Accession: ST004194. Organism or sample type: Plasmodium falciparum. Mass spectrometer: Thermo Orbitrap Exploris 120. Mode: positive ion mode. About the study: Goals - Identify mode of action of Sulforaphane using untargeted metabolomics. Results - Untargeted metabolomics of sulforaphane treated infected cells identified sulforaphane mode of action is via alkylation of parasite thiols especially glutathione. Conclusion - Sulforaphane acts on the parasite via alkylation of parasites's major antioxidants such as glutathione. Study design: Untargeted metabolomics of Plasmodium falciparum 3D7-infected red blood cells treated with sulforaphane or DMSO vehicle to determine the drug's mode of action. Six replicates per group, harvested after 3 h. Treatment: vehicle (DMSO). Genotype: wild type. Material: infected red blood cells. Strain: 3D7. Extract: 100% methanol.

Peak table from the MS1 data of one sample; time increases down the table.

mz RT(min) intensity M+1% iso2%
176.128 6.46 3.2e5 - -
168.065 6.47 7.6e5 - -
256.300 6.47 4.0e5 - -
654.114 6.47 2.9e5 - -
726.792 6.47 2.9e5 - -
340.277 6.47 2.7e5 - -
383.296 6.47 2.2e5 - -
310.140 6.49 1.5e6 22 -
538.163 6.49 3.4e5 - -
752.559 6.50 4.1e5 - -
531.256 6.52 1.3e6 - -
776.614 6.52 3.9e5 - -
213.178 6.52 3.3e5 - -
117.139 6.53 1.2e6 - -
207.124 6.53 4.1e5 - -
377.146 6.53 4.1e5 - -
796.585 6.53 2.2e5 - -
232.154 6.55 1.0e6 - -
605.305 6.55 2.5e5 - -
532.260 6.56 4.5e5 - -
74.060 6.56 3.0e5 - -
671.724 6.56 2.6e5 - -
472.357 6.58 2.9e5 - -
147.113 6.58 2.6e5 - -
786.528 6.58 2.3e5 - -
194.067 6.59 5.6e5 - -
484.745 6.59 5.0e5 56 -
680.013 6.59 2.8e5 - -
566.930 6.59 2.5e5 - -
654.013 6.59 2.3e5 - -
769.557 6.61 3.7e5 - -
636.312 6.62 3.2e5 - -
839.563 6.62 2.4e5 - -
430.222 6.64 2.5e5 - -
654.214 6.64 2.3e5 - -
263.139 6.65 1.4e6 13 -
87.625 6.65 9.0e5 - -
453.317 6.65 2.8e5 - -
454.368 6.65 2.5e5 - -
212.089 6.65 2.5e5 - -
219.134 6.67 1.6e6 - -
612.557 6.67 3.3e5 - -
313.176 6.67 2.3e5 - -
101.071 6.67 2.2e5 - -
340.273 6.70 4.7e5 - -
247.153 6.70 3.8e5 - -
248.141 6.70 3.7e5 - -
132.102 6.71 6.9e5 - -
401.248 6.71 2.7e5 - -
327.337 6.71 2.5e5 - -
90.055 6.71 2.3e5 - -
393.311 6.73 3.8e5 - -
814.558 6.73 2.9e5 - -
258.279 6.74 7.7e5 - -
625.283 6.74 2.6e5 - -
403.198 6.76 2.1e6 17 -
452.322 6.76 5.5e5 - -
679.561 6.76 2.7e5 - -
472.357 6.76 2.6e5 - -
773.590 6.76 2.3e5 - -
72.081 6.77 1.2e6 - -
213.095 6.77 2.9e5 - -
144.982 6.79 2.2e6 - -
104.071 6.79 1.2e6 - -
114.091 6.79 5.0e5 - -
235.913 6.79 3.3e5 - -
365.128 6.79 2.4e5 - -
471.292 6.79 2.3e5 - -
638.573 6.81 4.0e5 - -
537.166 6.82 4.3e5 - -
227.168 6.82 3.7e5 - -
212.088 6.82 3.6e5 - -
279.093 6.82 2.8e5 - -
400.701 6.84 3.1e5 - -
613.182 6.84 3.0e5 - -
220.118 6.85 8.2e5 - -
300.780 6.88 3.0e5 - -
195.123 6.88 2.8e5 - -
247.111 6.90 3.5e5 - -
210.196 6.90 2.8e5 - -
262.119 6.90 2.7e5 - -
387.188 6.91 9.0e5 18 -
497.337 6.91 4.5e5 - -
972.677 6.91 2.5e5 - -
321.192 6.91 2.3e5 - -
245.095 6.93 3.4e5 - -
628.309 6.93 2.7e5 - -
193.134 6.93 2.5e5 - -
268.104 6.94 8.5e5 - -
239.114 6.96 6.6e5 - -
259.165 6.96 3.2e5 - -
112.087 6.97 1.5e6 - -
145.134 6.97 2.9e5 - -
134.027 6.99 2.4e5 - -
113.107 7.00 9.5e5 - -
524.283 7.00 7.1e5 - -
128.071 7.00 6.2e5 - -
262.645 7.00 5.5e5 - -
679.481 7.00 4.1e5 50 -
106.086 7.00 4.0e5 - -
340.249 7.00 4.0e5 - -
251.070 7.02 6.0e5 - -
302.676 7.02 4.6e5 - -
760.539 7.03 3.6e5 - -
314.092 7.05 2.7e5 - -
86.060 7.05 2.6e5 - -
72.044 7.05 2.6e5 - -
146.980 7.06 9.8e5 - -
272.161 7.06 4.8e5 - -
212.090 7.06 3.4e5 - -
184.144 7.06 2.9e5 - -
513.238 7.08 4.1e5 - -
235.689 7.09 7.1e5 - -
90.634 7.09 5.5e5 - -
971.673 7.09 3.3e5 - -
679.561 7.09 2.4e5 - -
727.341 7.11 6.9e5 44 -
453.377 7.11 2.7e5 - -
303.153 7.13 1.6e6 - -
288.093 7.13 5.1e5 - -
699.256 7.13 2.4e5 - -
342.265 7.13 2.3e5 - -
501.267 7.14 7.0e5 29 -
361.140 7.14 5.7e5 33 -
116.071 7.14 2.4e5 - -
151.061 7.14 2.3e5 - -
340.246 7.16 5.6e5 - -
172.116 7.16 3.3e5 - -
369.352 7.16 3.2e5 - -
765.378 7.16 2.4e5 - -
104.107 7.17 2.6e5 - -
463.352 7.19 4.9e5 - -
773.590 7.19 2.2e5 - -
727.842 7.20 6.7e5 - -
625.323 7.22 1.1e6 24 -
234.077 7.22 7.5e5 - -
199.181 7.22 4.1e5 - -
212.101 7.22 4.1e5 - -
428.276 7.22 3.3e5 - -
250.051 7.22 2.7e5 - -
462.349 7.23 2.3e6 49 -
194.085 7.23 7.3e5 - -
90.634 7.25 4.6e5 - -
190.107 7.25 3.9e5 - -
349.275 7.26 4.0e5 - -
99.055 7.26 2.4e5 - -
104.071 7.28 1.4e6 - -
300.278 7.28 7.9e5 - -
395.215 7.28 5.7e5 20 -
340.274 7.28 5.0e5 47 -
145.097 7.28 4.7e5 - -
453.316 7.28 3.5e5 - -
416.241 7.28 3.2e5 - -
679.462 7.28 3.1e5 - -
382.201 7.28 2.3e5 - -
276.196 7.31 1.2e6 - -
423.183 7.31 9.2e5 - -
89.071 7.31 6.5e5 - -
679.481 7.31 3.0e5 - -
307.212 7.31 2.8e5 - -
636.402 7.31 2.5e5 - -
418.291 7.32 1.1e6 24 -
199.217 7.32 6.2e5 - -
355.223 7.32 4.8e5 - -
652.334 7.32 4.5e5 - -
375.240 7.34 8.2e5 - -
136.062 7.35 1.7e6 - -
347.150 7.35 2.3e5 - -
227.655 7.37 3.1e5 - -
326.182 7.37 2.9e5 - -
298.151 7.38 1.5e6 13 -
444.245 7.38 6.1e5 - -
176.128 7.40 2.8e5 - -
318.145 7.41 4.1e5 - -
255.145 7.45 1.6e6 14 -
175.108 7.45 6.4e5 - -
472.176 7.45 3.7e5 - -
100.076 7.45 3.0e5 - -
348.257 7.45 2.8e5 - -
626.234 7.45 2.6e5 - -
212.121 7.46 2.2e6 20 -
349.767 7.46 1.2e6 - -
150.112 7.46 1.2e6 - -
186.124 7.46 6.9e5 - -
340.273 7.46 5.2e5 - -
312.192 7.46 4.9e5 - -
272.233 7.46 4.7e5 - -
162.076 7.46 2.3e5 - -
423.235 7.48 1.6e6 18 -
697.522 7.48 1.6e6 - -
549.748 7.48 1.2e6 60 -
554.286 7.48 8.2e5 27 -
972.669 7.48 3.6e5 - -
661.334 7.48 3.6e5 - -
147.113 7.48 2.8e5 - -
183.160 7.48 2.5e5 - -
413.207 7.49 1.2e6 22 -
710.275 7.49 5.7e5 - -
212.090 7.49 5.5e5 - -
493.244 7.49 5.5e5 37 -
